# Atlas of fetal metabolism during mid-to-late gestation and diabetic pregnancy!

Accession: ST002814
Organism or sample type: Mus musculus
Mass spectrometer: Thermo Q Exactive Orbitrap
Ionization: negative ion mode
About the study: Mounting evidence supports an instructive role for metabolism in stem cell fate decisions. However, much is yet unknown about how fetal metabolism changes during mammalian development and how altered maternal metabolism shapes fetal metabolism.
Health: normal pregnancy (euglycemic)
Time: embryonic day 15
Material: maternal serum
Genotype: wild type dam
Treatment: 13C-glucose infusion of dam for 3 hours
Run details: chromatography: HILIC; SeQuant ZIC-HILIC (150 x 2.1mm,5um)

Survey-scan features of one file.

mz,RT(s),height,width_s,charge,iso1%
173.0483,144,1.2e5,34,-,-
98.0231,144,8.8e4,56,-,-
182.9539,144,8.2e4,36,-,-
173.9850,144,8.2e4,22,-,-
116.0700,144,7.2e4,34,-,-
139.0053,144,4.7e4,40,-,-
217.0702,144,4.0e4,43,-,-
243.0859,144,2.8e4,40,-,-
245.0918,147,5.9e5,46,1,16
121.0278,147,4.9e5,46,-,-
415.0797,147,1.8e5,28,1,19
105.9877,147,1.2e5,13,-,-
280.3844,147,4.7e4,34,-,-
275.1024,147,4.4e4,40,-,-
255.2781,147,4.4e4,25,-,-
454.3152,147,3.7e4,34,-,-
133.0853,150,4.0e5,27,1,6
337.0371,150,1.2e5,27,-,-
138.0179,150,9.7e4,93,-,-
127.0496,150,4.1e4,34,-,-
161.0804,150,3.1e4,53,-,-
264.0898,150,2.7e4,31,-,-
241.0816,153,2.6e5,34,1,12
131.0332,153,6.2e4,49,-,-
727.3693,153,5.7e4,25,-,-
569.2619,153,3.0e4,22,-,-
102.0365,153,2.8e4,101,-,-
277.0582,153,2.8e4,18,-,-
379.2457,153,2.5e4,24,-,-
121.0390,156,4.9e5,25,1,6
98.9541,156,1.5e5,18,-,-
182.9541,156,9.1e4,49,-,-
116.9268,156,4.5e4,100,-,-
304.0770,156,3.9e4,34,-,-
351.0527,156,3.4e4,21,-,-
184.9509,156,3.3e4,98,-,-
245.1020,156,3.1e4,25,-,-
118.0492,156,2.4e4,73,-,-
277.1066,159,3.7e4,34,-,-
74.0231,159,2.6e4,46,-,-
